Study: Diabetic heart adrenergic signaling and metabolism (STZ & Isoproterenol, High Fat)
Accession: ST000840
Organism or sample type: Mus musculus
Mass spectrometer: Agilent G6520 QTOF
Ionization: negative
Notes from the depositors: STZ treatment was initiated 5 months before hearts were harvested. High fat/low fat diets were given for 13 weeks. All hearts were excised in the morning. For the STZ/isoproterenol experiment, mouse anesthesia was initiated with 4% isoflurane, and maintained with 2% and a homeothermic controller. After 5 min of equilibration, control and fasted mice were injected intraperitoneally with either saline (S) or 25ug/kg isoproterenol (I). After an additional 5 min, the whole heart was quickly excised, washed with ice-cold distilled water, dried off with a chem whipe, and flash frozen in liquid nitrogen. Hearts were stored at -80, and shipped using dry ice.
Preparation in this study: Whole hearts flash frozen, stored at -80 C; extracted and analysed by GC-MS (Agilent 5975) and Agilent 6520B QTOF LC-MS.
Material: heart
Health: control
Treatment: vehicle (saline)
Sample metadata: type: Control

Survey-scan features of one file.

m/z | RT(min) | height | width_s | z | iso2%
337.046 | 14.04 | 3.8e3 | 9 | 1 | -
219.965 | 14.04 | 3.5e3 | 13 | - | -
575.978 | 14.04 | 3.2e3 | 8 | 1 | -
613.929 | 14.04 | 2.4e3 | 10 | - | -
591.950 | 14.04 | 2.2e3 | 9 | - | -
553.996 | 14.04 | 1.9e3 | 9 | - | -
597.956 | 14.04 | 1.7e3 | 8 | 1 | -
205.990 | 14.04 | 1.6e3 | 14 | - | -
593.947 | 14.04 | 9.6e2 | 8 | - | -
581.975 | 14.04 | 9.2e2 | 5 | - | -
466.894 | 14.04 | 8.9e2 | 6 | - | -
560.003 | 14.06 | 2.0e3 | 9 | 1 | -
359.027 | 14.06 | 1.0e3 | 10 | - | -
208.009 | 14.06 | 9.1e2 | 11 | - | -
687.861 | 14.06 | 8.0e2 | 9 | - | -
464.907 | 14.08 | 1.7e3 | 14 | - | -
221.963 | 14.08 | 1.6e3 | 14 | - | -
225.972 | 14.08 | 1.2e3 | 8 | - | -
629.906 | 14.08 | 1.1e3 | 9 | - | -
480.878 | 14.08 | 1.1e3 | 11 | - | -
223.981 | 14.09 | 3.9e3 | 12 | - | -
305.924 | 14.09 | 2.7e3 | 15 | - | -
321.898 | 14.09 | 2.6e3 | 15 | - | -
265.990 | 14.09 | 2.1e3 | 12 | - | -
464.904 | 14.09 | 1.5e3 | 14 | - | -
132.926 | 14.09 | 1.3e3 | 8 | - | -
136.882 | 14.09 | 9.4e2 | 22 | - | -
239.955 | 14.11 | 4.3e3 | 15 | - | -
259.917 | 14.11 | 2.2e3 | 15 | - | -
281.962 | 14.11 | 2.2e3 | 16 | - | -
448.931 | 14.11 | 1.2e3 | 9 | 3 | -
466.902 | 14.11 | 1.1e3 | 8 | - | -
315.881 | 14.11 | 9.8e2 | 9 | - | -
297.910 | 14.11 | 8.6e2 | 17 | - | -
361.889 | 14.11 | 8.2e2 | 10 | - | -
289.951 | 14.13 | 1.1e3 | 16 | - | -
379.858 | 14.14 | 9.6e2 | 11 | - | -
282.084 | 14.18 | 9.3e2 | 19 | - | -
515.259 | 14.21 | 8.9e2 | 10 | - | -
136.926 | 14.23 | 9.1e2 | 10 | - | -
180.942 | 14.24 | 9.4e2 | 56 | - | -
938.964 | 14.24 | 7.9e2 | 155 | - | -
160.051 | 14.26 | 1.5e3 | 9 | - | -
156.907 | 14.26 | 1.2e3 | 13 | - | -
443.110 | 14.26 | 1.2e3 | 19 | - | -
108.894 | 14.28 | 1.8e3 | 51 | - | -
312.781 | 14.28 | 8.2e2 | 13 | - | -
260.867 | 14.29 | 9.1e2 | 52 | - | -
296.803 | 14.29 | 8.4e2 | 42 | - | -
154.906 | 14.33 | 4.0e3 | 49 | - | -
132.929 | 14.33 | 1.5e3 | 51 | - | -
248.960 | 14.33 | 9.6e2 | 117 | - | -
110.891 | 14.34 | 1.4e3 | 55 | - | -
238.849 | 14.34 | 1.4e3 | 22 | - | -
358.782 | 14.34 | 1.1e3 | 22 | - | -
342.809 | 14.34 | 1.0e3 | 38 | - | -
114.972 | 14.34 | 8.8e2 | 11 | - | -
296.807 | 14.34 | 8.3e2 | 8 | - | -
561.011 | 14.34 | 8.1e2 | 10 | - | -
503.255 | 14.36 | 1.0e3 | 17 | - | -
211.067 | 14.36 | 8.7e2 | 37 | - | -
525.039 | 14.38 | 2.9e3 | 10 | - | -
523.055 | 14.38 | 2.1e3 | 10 | 1 | -
294.807 | 14.38 | 1.6e3 | 19 | - | -
222.874 | 14.38 | 1.2e3 | 43 | - | -
419.043 | 14.38 | 1.2e3 | 36 | - | -
292.813 | 14.38 | 1.1e3 | 24 | - | -
232.907 | 14.39 | 8.2e2 | 20 | - | -
60.988 | 14.41 | 1.6e3 | 48 | - | -
509.060 | 14.41 | 1.1e3 | 10 | - | -
441.114 | 14.43 | 2.1e3 | 83 | - | -
577.986 | 14.43 | 1.5e3 | 11 | 1 | -
461.248 | 14.43 | 9.9e2 | 5 | - | -
278.834 | 14.46 | 1.3e3 | 40 | - | -
959.951 | 14.46 | 1.1e3 | 12 | - | -
116.954 | 14.48 | 1.6e3 | 39 | - | -
983.962 | 14.51 | 1.8e3 | 400 | - | -
294.806 | 14.53 | 1.5e3 | 35 | - | -
156.978 | 14.53 | 1.1e3 | 10 | - | -
276.840 | 14.56 | 1.5e3 | 49 | - | -
253.037 | 14.58 | 1.2e3 | 10 | - | -
381.071 | 14.58 | 1.2e3 | 14 | - | -
423.083 | 14.58 | 7.9e2 | 10 | - | -
582.165 | 14.59 | 9.1e2 | 13 | - | -
249.017 | 14.59 | 8.2e2 | 10 | - | -
381.075 | 14.61 | 1.0e3 | 21 | - | -
176.034 | 14.61 | 9.5e2 | 77 | - | -
443.115 | 14.62 | 9.1e2 | 31 | - | -
140.929 | 14.64 | 8.2e2 | 20 | - | -
154.933 | 14.69 | 3.2e3 | 52 | 1 | -
198.941 | 14.69 | 9.9e2 | 36 | - | -
249.016 | 14.77 | 1.0e3 | 6 | - | -
258.905 | 14.77 | 9.9e2 | 15 | - | -
204.901 | 14.81 | 2.6e3 | 111 | - | -
1112.947 | 14.87 | 1.0e3 | 222 | - | -
116.955 | 14.91 | 1.5e3 | 19 | - | -
399.012 | 14.92 | 2.0e3 | 12 | - | -
383.038 | 14.94 | 1.0e3 | 15 | - | -
345.076 | 14.96 | 9.1e2 | 10 | - | -
222.877 | 15.02 | 9.5e2 | 11 | - | -
